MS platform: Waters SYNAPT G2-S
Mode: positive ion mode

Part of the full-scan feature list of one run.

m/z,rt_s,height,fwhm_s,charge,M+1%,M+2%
117.960,306,6.6e2,185,-,-,-
425.138,306,6.3e2,25,-,-,-
214.917,306,5.5e2,61,-,-,-
251.900,306,3.2e2,51,-,-,-
194.928,306,2.8e2,20,-,-,-
173.930,306,2.2e2,56,-,-,-
191.941,309,2.0e3,84,-,-,-
429.173,309,2.0e3,20,-,-,-
283.164,309,8.8e2,23,-,-,-
149.907,309,5.6e2,84,-,-,-
230.072,314,2.6e3,28,-,-,-
233.077,314,1.4e3,23,-,-,-
455.188,314,1.4e3,15,-,-,-
144.992,314,1.3e3,189,-,-,-
158.961,314,1.3e3,117,-,-,-
309.936,314,7.7e2,113,-,-,-
265.103,314,5.0e2,28,-,-,-
287.917,314,4.8e2,33,-,-,-
173.096,314,4.3e2,28,-,-,-
192.921,314,3.3e2,59,-,-,-
411.234,314,2.3e2,23,-,-,-
247.886,314,2.3e2,36,-,-,-
245.894,318,2.1e3,88,-,-,-
363.103,318,1.7e3,28,-,-,-
181.933,318,1.2e3,73,-,-,-
142.966,318,1.1e3,173,-,-,-
227.884,318,4.6e2,77,-,-,-
590.813,318,4.0e2,28,-,-,-
357.841,318,3.1e2,25,-,-,-
126.972,321,1.6e3,206,-,-,-
151.922,321,1.5e3,169,-,-,-
545.814,321,1.1e3,15,-,-,-
229.123,321,9.8e2,20,-,-,-
568.802,321,8.5e2,23,-,-,-
564.288,321,8.1e2,15,2,47,-
179.064,321,5.0e2,53,-,-,-
124.956,321,4.8e2,77,-,-,-
288.920,321,4.4e2,64,-,-,-
601.286,321,4.4e2,33,-,-,-
131.963,321,3.5e2,77,-,-,-
112.967,321,3.3e2,44,-,-,-
133.065,326,1.8e3,25,-,-,-
130.966,326,1.4e3,81,-,-,-
159.957,326,1.4e3,174,-,-,-
425.141,326,1.2e3,20,-,-,-
192.948,326,1.2e3,149,-,-,-
575.281,326,9.9e2,28,2,47,-
239.059,326,7.1e2,48,-,-,-
254.024,326,6.5e2,28,-,-,-
107.049,326,5.7e2,28,-,-,-
149.060,326,5.4e2,23,-,-,-
213.922,326,4.4e2,68,-,-,-
156.890,326,3.5e2,64,-,-,-
201.164,326,3.1e2,81,-,-,-
192.928,326,2.9e2,21,-,-,-
131.087,326,2.7e2,36,-,-,-
407.130,329,1.3e3,13,-,-,-
163.075,329,1.3e3,25,-,-,-
114.971,329,9.2e2,169,-,-,-
410.149,329,6.5e2,23,-,-,-
225.146,329,5.0e2,28,-,-,-
415.156,329,5.0e2,36,-,-,-
110.976,329,2.7e2,28,-,-,-
221.115,329,2.4e2,36,-,-,-
568.300,334,2.6e3,33,-,-,-
556.807,334,1.9e3,33,-,-,-
564.819,334,1.7e3,28,-,-,-
305.186,334,1.4e3,35,-,-,-
545.315,334,1.2e3,33,-,-,-
137.096,334,7.4e2,48,-,-,-
196.912,334,5.0e2,56,-,-,-
168.103,334,4.6e2,21,-,-,-
323.111,337,8.1e2,20,-,-,-
195.136,337,7.0e2,21,-,-,-
197.915,337,4.8e2,25,-,-,-
184.886,337,4.5e2,68,-,-,-
493.238,337,3.7e2,16,-,-,-
325.055,337,3.1e2,40,-,-,-
130.050,342,2.7e3,15,-,-,-
345.187,342,1.7e3,15,-,-,-
193.131,342,5.6e2,56,-,-,-
269.134,346,1.8e3,17,-,-,-
311.146,346,1.0e3,20,-,-,-
203.107,349,1.2e3,20,-,-,-
125.986,349,1.1e3,309,-,-,-
239.127,349,9.6e2,12,-,-,-
214.986,349,9.4e2,32,-,-,-
163.111,349,7.5e2,28,-,-,-
249.112,354,2.7e3,41,-,-,-
478.169,354,2.4e3,57,-,-,-
415.211,354,2.4e3,15,3,77,-
431.185,354,2.4e3,24,-,-,-
141.070,354,2.1e3,20,-,-,-
128.062,354,1.8e3,58,-,-,-
117.070,354,1.7e3,41,-,-,-
157.101,354,1.5e3,82,-,-,-
471.217,354,1.2e3,20,-,-,-
409.183,354,1.1e3,66,-,-,-
180.102,358,2.1e3,20,-,-,-
437.235,358,1.7e3,22,-,-,-
